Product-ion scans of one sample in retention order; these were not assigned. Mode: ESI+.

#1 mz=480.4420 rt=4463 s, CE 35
156.9454: 21 | 169.0162: 27 | 211.0411: 18 | 227.1661: 20 | 252.8728: 23 | 256.1421: 16 | 264.1630: 24 | 265.8736: 17 | 307.2599: 45 | 315.9238: 35 | 317.0552: 30 | 332.7941: 31 | 360.0505: 30 | 362.0950: 23 | 365.2714: 25 | 390.1848: 24 | 391.1732: 17 | 392.3375: 58 | 412.1444: 19 | 417.1529: 57 | 418.1658: 22 | 419.9356: 25 | 438.2557: 18 | 444.3000: 70 | 444.9882: 49 | 448.2733: 27 | 462.1669: 100 | 463.1811: 75

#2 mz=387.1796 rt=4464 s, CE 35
118.9479: 26 | 126.9986: 36 | 136.9277: 10 | 145.0987: 10 | 203.0280: 8 | 223.2671: 4 | 233.0070: 13 | 245.0045: 10 | 254.8474: 13 | 263.0824: 79 | 265.1663: 39 | 281.0906: 100 | 310.9288: 7 | 312.6784: 4 | 323.0844: 6 | 325.3826: 5 | 329.2817: 5 | 350.2198: 6 | 368.2895: 9 | 369.2770: 28

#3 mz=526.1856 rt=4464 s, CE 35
181.1278: 18 | 197.1972: 17 | 237.0975: 17 | 267.0838: 29 | 281.2968: 26 | 296.9307: 28 | 298.0805: 25 | 307.3311: 18 | 308.9258: 22 | 317.0428: 21 | 333.3479: 20 | 336.3456: 32 | 337.2062: 28 | 351.2665: 25 | 353.1371: 27 | 405.2656: 61 | 429.2560: 22 | 435.3635: 17 | 437.9105: 27 | 454.0900: 17 | 467.2166: 20 | 481.0126: 20 | 481.7157: 18 | 482.4907: 17 | 506.9949: 22 | 507.6595: 27 | 508.5651: 100 | 509.3712: 22

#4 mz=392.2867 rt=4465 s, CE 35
122.8963: 4 | 149.0073: 100 | 150.0610: 56 | 152.0290: 5 | 166.9698: 20 | 167.8279: 7 | 170.9826: 5 | 223.0304: 6 | 226.9441: 5 | 258.9932: 6 | 260.2194: 10 | 261.2568: 15 | 262.1942: 11 | 264.3141: 12 | 279.0389: 17 | 280.1122: 26 | 281.1145: 8 | 323.1927: 7 | 326.8739: 6 | 332.1512: 6 | 343.2849: 8 | 351.2130: 5 | 356.3935: 9 | 357.1951: 8 | 361.2439: 5 | 373.2651: 9 | 374.2411: 40 | 375.3751: 5

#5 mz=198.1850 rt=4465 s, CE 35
67.0203: 23 | 68.9759: 40 | 70.9050: 14 | 71.9590: 22 | 78.9553: 26 | 81.0562: 43 | 82.9989: 100 | 86.0685: 20 | 92.9413: 49 | 95.0498: 54 | 95.9162: 11 | 96.9997: 91 | 99.9295: 35 | 107.0126: 66 | 109.0506: 7 | 111.0940: 46 | 114.0295: 31 | 121.0038: 74 | 123.0420: 7 | 124.0896: 7 | 125.0085: 24 | 128.0728: 31 | 135.0972: 9 | 142.0079: 14 | 156.1716: 10 | 163.1453: 14 | 180.0871: 26 | 181.0451: 14

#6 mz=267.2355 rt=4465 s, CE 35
97.0627: 5 | 109.0033: 13 | 111.0440: 8 | 122.9959: 12 | 129.1007: 6 | 161.1536: 5 | 169.0536: 16 | 183.1466: 4 | 189.1689: 5 | 191.1330: 5 | 209.0854: 23 | 221.1793: 11 | 223.2581: 5 | 225.1086: 5 | 231.1047: 16 | 239.1898: 17 | 249.1772: 100 | 250.9529: 14 | 264.0439: 5

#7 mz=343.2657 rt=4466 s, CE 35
325.2282: 100

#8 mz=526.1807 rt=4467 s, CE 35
238.1392: 38 | 295.2504: 41 | 298.1444: 100 | 299.2715: 36 | 309.0746: 79 | 313.2291: 22 | 340.4148: 33 | 349.3575: 33 | 353.3892: 28 | 364.2208: 33 | 396.4260: 45 | 397.6685: 23 | 411.3590: 23 | 423.4647: 26 | 425.1829: 44 | 438.3962: 36 | 442.3049: 61 | 462.8776: 50 | 465.2430: 54 | 466.4189: 42 | 467.4986: 23 | 479.4328: 27 | 482.1135: 28 | 490.3359: 63 | 495.0059: 82 | 507.9211: 34 | 508.5248: 73 | 509.2704: 62

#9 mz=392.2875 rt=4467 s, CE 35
143.0425: 4 | 149.0254: 100 | 149.9861: 50 | 166.9751: 41 | 167.8911: 8 | 279.0493: 9 | 280.0844: 34 | 315.1601: 6 | 343.3390: 4 | 346.2725: 5 | 355.8094: 8 | 361.0766: 12 | 374.2083: 42 | 375.0125: 15

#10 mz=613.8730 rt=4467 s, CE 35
205.1496: 17 | 252.9074: 21 | 267.1330: 37 | 293.1606: 30 | 297.1160: 15 | 306.8469: 17 | 313.3128: 14 | 339.0724: 29 | 353.0585: 41 | 359.3774: 15 | 365.2608: 21 | 381.0932: 15 | 397.2034: 19 | 399.4868: 39 | 405.3227: 19 | 423.0829: 27 | 437.3389: 14 | 469.4436: 28 | 481.1728: 18 | 498.3903: 22 | 522.1515: 15 | 525.5641: 27 | 527.2786: 38 | 552.2249: 13 | 553.3973: 100 | 563.9164: 45 | 595.3895: 88 | 596.3695: 38

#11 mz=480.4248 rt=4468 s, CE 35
171.7894: 8 | 190.0702: 15 | 223.0425: 19 | 254.8245: 29 | 265.2861: 9 | 267.0615: 13 | 295.1765: 14 | 313.1070: 13 | 336.2447: 11 | 345.4189: 12 | 361.3591: 16 | 374.3351: 10 | 379.6756: 13 | 392.1793: 12 | 398.8025: 10 | 420.2514: 14 | 421.2426: 29 | 422.3126: 45 | 423.3609: 13 | 424.2725: 21 | 431.1984: 13 | 435.4569: 33 | 440.2618: 9 | 444.4005: 30 | 462.2030: 100 | 463.2770: 33 | 470.2996: 26 | 471.1808: 22

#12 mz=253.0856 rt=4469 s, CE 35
129.0865: 8 | 151.0315: 100 | 179.0915: 7 | 197.2283: 7 | 225.1352: 11 | 235.1647: 5 | 238.1447: 14

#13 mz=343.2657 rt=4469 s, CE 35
325.2617: 100

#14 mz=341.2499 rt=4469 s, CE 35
247.2990: 4 | 323.2339: 100

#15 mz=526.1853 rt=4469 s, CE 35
169.0904: 21 | 181.0893: 24 | 237.0705: 24 | 253.2467: 27 | 287.0212: 40 | 298.2059: 64 | 306.1693: 22 | 327.2717: 22 | 352.8288: 34 | 366.7435: 26 | 377.0419: 20 | 389.3325: 24 | 405.7443: 68 | 416.9031: 33 | 418.8201: 33 | 431.3253: 38 | 438.0373: 85 | 449.2283: 28 | 451.3619: 23 | 465.1344: 24 | 466.2567: 53 | 467.4415: 68 | 489.3339: 42 | 494.8508: 48 | 498.0757: 28 | 507.6096: 67 | 508.6063: 100 | 509.4485: 87

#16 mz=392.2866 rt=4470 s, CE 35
141.1163: 6 | 149.0874: 100 | 149.9894: 38 | 166.9187: 29 | 278.9753: 28 | 279.8689: 15 | 325.1783: 8 | 333.3654: 5 | 335.1131: 6 | 339.9330: 8 | 343.3253: 7 | 354.8102: 6 | 356.3081: 7 | 373.7295: 11 | 375.3494: 6

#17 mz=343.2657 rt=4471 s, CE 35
307.1803: 5 | 325.2000: 100

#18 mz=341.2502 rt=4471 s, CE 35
135.0085: 6 | 247.2674: 5 | 323.2686: 100

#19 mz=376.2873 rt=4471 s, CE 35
119.0119: 17 | 143.1685: 7 | 146.9093: 10 | 155.1988: 20 | 194.2309: 7 | 212.0132: 7 | 222.2349: 4 | 225.0660: 9 | 229.1059: 7 | 245.8369: 6 | 266.2897: 9 | 281.1423: 17 | 283.2052: 16 | 288.1695: 4 | 293.0806: 17 | 298.3262: 6 | 300.0242: 5 | 334.1551: 17 | 335.0893: 19 | 340.2427: 7 | 341.1087: 92 | 344.0720: 12 | 348.9782: 6 | 358.1022: 61 | 359.1280: 100

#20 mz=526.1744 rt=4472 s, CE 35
188.9790: 24 | 214.1792: 10 | 233.1930: 11 | 247.2931: 22 | 251.2866: 20 | 267.1282: 26 | 293.1290: 14 | 298.0793: 53 | 315.6970: 12 | 317.3145: 16 | 336.4164: 10 | 353.2330: 16 | 392.3758: 12 | 418.8947: 11 | 438.0590: 26 | 451.4298: 30 | 452.3625: 18 | 465.1404: 34 | 466.4600: 18 | 468.2968: 12 | 472.4436: 12 | 480.1489: 11 | 489.3409: 16 | 490.4708: 25 | 491.4943: 13 | 507.2757: 70 | 508.6625: 100 | 509.4763: 18

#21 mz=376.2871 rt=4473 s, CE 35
115.1548: 20 | 122.9608: 15 | 124.9578: 9 | 135.0881: 24 | 137.1637: 19 | 140.9003: 12 | 156.9353: 16 | 162.8314: 22 | 201.1304: 12 | 227.0988: 18 | 246.0729: 29 | 259.0115: 9 | 266.1373: 11 | 269.8008: 12 | 288.0214: 9 | 291.0348: 17 | 299.2291: 22 | 313.3092: 14 | 318.0302: 31 | 319.3268: 16 | 323.1939: 10 | 327.2535: 57 | 334.8753: 22 | 341.1219: 100 | 344.1287: 10 | 348.3367: 15 | 359.1694: 30 | 367.1570: 19

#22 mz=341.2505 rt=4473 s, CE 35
323.3139: 100

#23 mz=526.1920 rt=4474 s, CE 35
203.2437: 25 | 286.0872: 29 | 291.8361: 22 | 298.1080: 87 | 299.0984: 27 | 307.3511: 23 | 312.3698: 27 | 315.1500: 26 | 319.0872: 24 | 351.2674: 77 | 353.4113: 36 | 367.2138: 42 | 397.0643: 18 | 407.2772: 43 | 414.1417: 16 | 423.2827: 17 | 451.3759: 34 | 463.3439: 17 | 467.3699: 30 | 471.8887: 18 | 477.1665: 36 | 482.6959: 50 | 489.8666: 45 | 491.3835: 16 | 507.3575: 100 | 508.2886: 58 | 509.2111: 35 | 510.4543: 19

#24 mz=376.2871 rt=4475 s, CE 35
122.9865: 46 | 124.9315: 22 | 148.8642: 9 | 156.9169: 20 | 163.1328: 14 | 192.9537: 32 | 220.2462: 15 | 225.9964: 11 | 236.0880: 29 | 243.3012: 15 | 269.1486: 16 | 273.7675: 12 | 285.2882: 10 | 294.9336: 9 | 298.3003: 12 | 303.1375: 21 | 312.7633: 53 | 315.7348: 16 | 317.1161: 19 | 323.1655: 25 | 327.3529: 16 | 329.8490: 13 | 333.1515: 15 | 340.8118: 100 | 344.1150: 10 | 348.1442: 9 | 359.3003: 65 | 368.2625: 11

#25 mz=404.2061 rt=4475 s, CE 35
141.0623: 8 | 149.1197: 5 | 155.0038: 4 | 170.9471: 5 | 185.0569: 5 | 188.9625: 8 | 189.9192: 8 | 199.8470: 5 | 217.2229: 6 | 219.1618: 6 | 232.0302: 4 | 253.0152: 14 | 267.2394: 9 | 269.2740: 5 | 279.9836: 5 | 283.7721: 12 | 289.2392: 8 | 301.2863: 6 | 319.2470: 7 | 325.9923: 5 | 330.0948: 6 | 336.8294: 23 | 346.3582: 9 | 355.2503: 20 | 363.4447: 10 | 369.0219: 6 | 372.1457: 5 | 387.2836: 100

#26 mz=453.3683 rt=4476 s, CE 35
208.0408: 7 | 209.0788: 4 | 210.2064: 85 | 226.1323: 28 | 227.1743: 33 | 244.0406: 22 | 417.3750: 17 | 418.5139: 8 | 435.3254: 100 | 436.4271: 13

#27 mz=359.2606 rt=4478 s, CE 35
169.0079: 5 | 251.2957: 6 | 312.7787: 4 | 323.1917: 9 | 341.2171: 100

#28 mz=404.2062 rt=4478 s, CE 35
118.8987: 6 | 124.8667: 4 | 137.1145: 8 | 147.0019: 9 | 154.9069: 6 | 164.8844: 6 | 213.0972: 8 | 262.1840: 5 | 270.0423: 7 | 284.2470: 11 | 293.2318: 5 | 318.3599: 4 | 329.3330: 6 | 337.1939: 9 | 341.1806: 19 | 347.9423: 6 | 351.3956: 14 | 354.9108: 18 | 357.2296: 5 | 359.0592: 6 | 360.3567: 13 | 369.1020: 34 | 372.8142: 5 | 386.2952: 96 | 387.1698: 100

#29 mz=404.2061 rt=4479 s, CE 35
163.8893: 5 | 169.1574: 12 | 178.1048: 10 | 185.0243: 7 | 224.9746: 6 | 252.8278: 11 | 323.3101: 8 | 333.1634: 5 | 337.2953: 12 | 341.1898: 25 | 345.8999: 4 | 351.3948: 9 | 355.2719: 42 | 358.3522: 4 | 359.4451: 7 | 362.1036: 10 | 362.8406: 6 | 369.2232: 18 | 371.7081: 5 | 378.2621: 4 | 386.2014: 100 | 387.1532: 94 | 389.0103: 7

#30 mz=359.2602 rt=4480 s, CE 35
229.2408: 4 | 251.1341: 14 | 271.2011: 4 | 299.3502: 6 | 310.2979: 6 | 311.3284: 4 | 313.0426: 12 | 323.2935: 15 | 323.9869: 5 | 341.1705: 100 | 342.2193: 7

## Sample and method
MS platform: LTQ-FT (Thermo Fisher Scientific)
Run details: blank injection
Dataset: LC-MS analysis of parsley
Accession: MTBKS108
